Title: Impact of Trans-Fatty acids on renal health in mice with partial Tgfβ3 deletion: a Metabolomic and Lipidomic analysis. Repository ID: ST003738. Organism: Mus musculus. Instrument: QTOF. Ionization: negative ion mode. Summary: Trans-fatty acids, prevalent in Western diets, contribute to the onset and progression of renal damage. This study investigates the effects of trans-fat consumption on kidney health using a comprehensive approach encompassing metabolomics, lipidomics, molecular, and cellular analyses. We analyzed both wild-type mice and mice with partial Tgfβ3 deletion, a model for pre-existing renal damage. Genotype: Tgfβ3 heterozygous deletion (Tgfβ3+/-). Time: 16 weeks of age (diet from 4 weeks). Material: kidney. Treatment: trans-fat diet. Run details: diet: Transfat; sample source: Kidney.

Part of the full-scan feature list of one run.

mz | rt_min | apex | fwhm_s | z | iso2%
186.935 | 5.66 | 1.2e3 | 236 | - | -
355.987 | 5.71 | 1.8e3 | 441 | - | -
248.963 | 5.71 | 9.8e2 | 70 | - | -
429.048 | 5.78 | 3.0e3 | 445 | - | -
151.923 | 5.81 | 1.7e3 | 297 | - | -
596.393 | 5.81 | 1.0e3 | 24 | - | -
166.995 | 5.85 | 1.7e3 | 134 | - | -
225.004 | 5.86 | 1.2e3 | 120 | - | -
477.068 | 5.90 | 1.3e3 | 98 | - | -
327.034 | 5.90 | 1.1e3 | 35 | - | -
283.008 | 5.93 | 9.8e2 | 31 | - | -
256.953 | 5.98 | 1.9e3 | 294 | - | -
235.926 | 5.99 | 2.1e3 | 29 | - | -
151.895 | 6.03 | 1.0e3 | 26 | - | -
420.845 | 6.08 | 1.1e3 | 99 | - | -
221.976 | 6.11 | 1.1e3 | 23 | - | -
479.320 | 6.21 | 1.3e3 | 13 | - | -
445.239 | 6.26 | 3.9e3 | 13 | 1 | -
474.193 | 6.26 | 3.5e3 | 12 | 1 | -
417.243 | 6.26 | 2.2e3 | 12 | - | -
413.222 | 6.26 | 1.9e3 | 12 | - | -
431.260 | 6.26 | 1.8e3 | 11 | - | -
509.237 | 6.26 | 1.1e3 | 12 | - | -
429.195 | 6.28 | 3.8e3 | 12 | 1 | 33
622.248 | 6.28 | 2.1e3 | 11 | 1 | -
351.252 | 6.28 | 1.7e3 | 11 | - | -
393.241 | 6.28 | 1.2e3 | 10 | - | -
464.164 | 6.28 | 1.1e3 | 12 | - | -
446.195 | 6.28 | 1.1e3 | 12 | - | -
488.244 | 6.28 | 1.0e3 | 11 | - | -
419.166 | 6.29 | 1.2e3 | 11 | - | -
470.198 | 6.31 | 1.0e3 | 11 | - | -
284.268 | 6.33 | 1.2e3 | 11 | - | -
385.202 | 6.33 | 9.8e2 | 15 | - | -
221.966 | 6.34 | 1.1e3 | 11 | - | -
151.895 | 6.36 | 1.1e3 | 22 | - | -
242.977 | 6.36 | 9.9e2 | 9 | - | -
682.058 | 6.43 | 1.5e3 | 363 | - | -
168.990 | 6.51 | 9.4e2 | 32 | - | -
577.085 | 6.53 | 1.7e3 | 412 | - | -
119.010 | 6.54 | 9.8e2 | 11 | - | -
437.815 | 6.58 | 1.2e3 | 61 | - | -
311.962 | 6.58 | 9.6e2 | 108 | - | -
433.966 | 6.59 | 1.2e3 | 321 | - | -
255.942 | 6.63 | 1.1e3 | 136 | - | -
176.951 | 6.69 | 1.1e3 | 43 | - | -
281.967 | 6.71 | 1.1e3 | 23 | - | -
194.990 | 6.73 | 9.4e2 | 8 | - | -
262.859 | 6.74 | 1.2e3 | 308 | - | -
270.971 | 6.78 | 3.3e3 | 557 | - | -
240.061 | 6.78 | 1.5e3 | 243 | - | -
129.880 | 6.78 | 1.2e3 | 515 | - | -
150.915 | 6.79 | 1.0e3 | 136 | - | -
201.896 | 6.79 | 9.7e2 | 119 | - | -
202.929 | 6.81 | 1.1e3 | 58 | - | -
680.059 | 6.84 | 3.0e3 | 390 | - | -
210.950 | 6.84 | 2.7e3 | 297 | - | -
185.884 | 6.84 | 1.3e3 | 129 | - | -
131.897 | 6.84 | 1.0e3 | 86 | - | -
670.029 | 6.86 | 1.7e3 | 317 | - | -
253.920 | 6.88 | 2.3e3 | 277 | - | -
381.987 | 6.93 | 2.2e3 | 443 | - | -
98.939 | 6.93 | 1.0e3 | 113 | - | -
118.941 | 6.96 | 9.7e2 | 359 | - | -
196.970 | 6.98 | 1.4e3 | 337 | - | -
194.923 | 6.98 | 1.3e3 | 47 | - | -
327.291 | 6.99 | 1.5e3 | 12 | - | -
504.067 | 6.99 | 9.6e2 | 324 | - | -
534.021 | 7.04 | 1.7e3 | 403 | - | -
151.894 | 7.09 | 1.2e3 | 178 | - | -
119.010 | 7.09 | 1.0e3 | 14 | - | -
221.970 | 7.11 | 9.6e2 | 11 | - | -
221.976 | 7.13 | 1.0e3 | 16 | - | -
152.899 | 7.19 | 1.3e3 | 113 | - | -
292.983 | 7.19 | 1.0e3 | 10 | - | -
727.119 | 7.23 | 1.0e3 | 197 | - | -
123.005 | 7.24 | 1.1e3 | 17 | - | -
340.985 | 7.26 | 1.2e3 | 267 | - | -
181.927 | 7.33 | 1.9e3 | 265 | - | -
226.967 | 7.33 | 1.2e3 | 45 | - | -
176.956 | 7.39 | 1.1e3 | 12 | - | -
195.913 | 7.44 | 1.0e3 | 423 | - | -
239.903 | 7.49 | 1.2e3 | 7 | - | -
433.967 | 7.49 | 1.0e3 | 112 | - | -
191.954 | 7.54 | 2.3e3 | 594 | - | -
255.942 | 7.58 | 1.1e3 | 43 | - | -
258.915 | 7.58 | 9.5e2 | 65 | - | -
184.877 | 7.64 | 9.6e2 | 52 | - | -
356.030 | 7.66 | 3.4e3 | 295 | - | -
180.900 | 7.68 | 2.0e3 | 266 | - | -
744.048 | 7.68 | 2.0e3 | 176 | - | -
736.519 | 7.71 | 3.4e3 | 12 | 1 | -
176.953 | 7.79 | 1.1e3 | 38 | - | -
289.907 | 7.81 | 1.2e3 | 74 | - | -
243.890 | 7.81 | 1.1e3 | 329 | - | -
597.011 | 7.86 | 1.1e3 | 244 | - | -
430.006 | 7.89 | 1.8e3 | 183 | - | -
180.916 | 7.89 | 1.7e3 | 217 | - | -
281.967 | 7.91 | 1.3e3 | 134 | - | -
401.975 | 7.91 | 1.0e3 | 264 | - | -
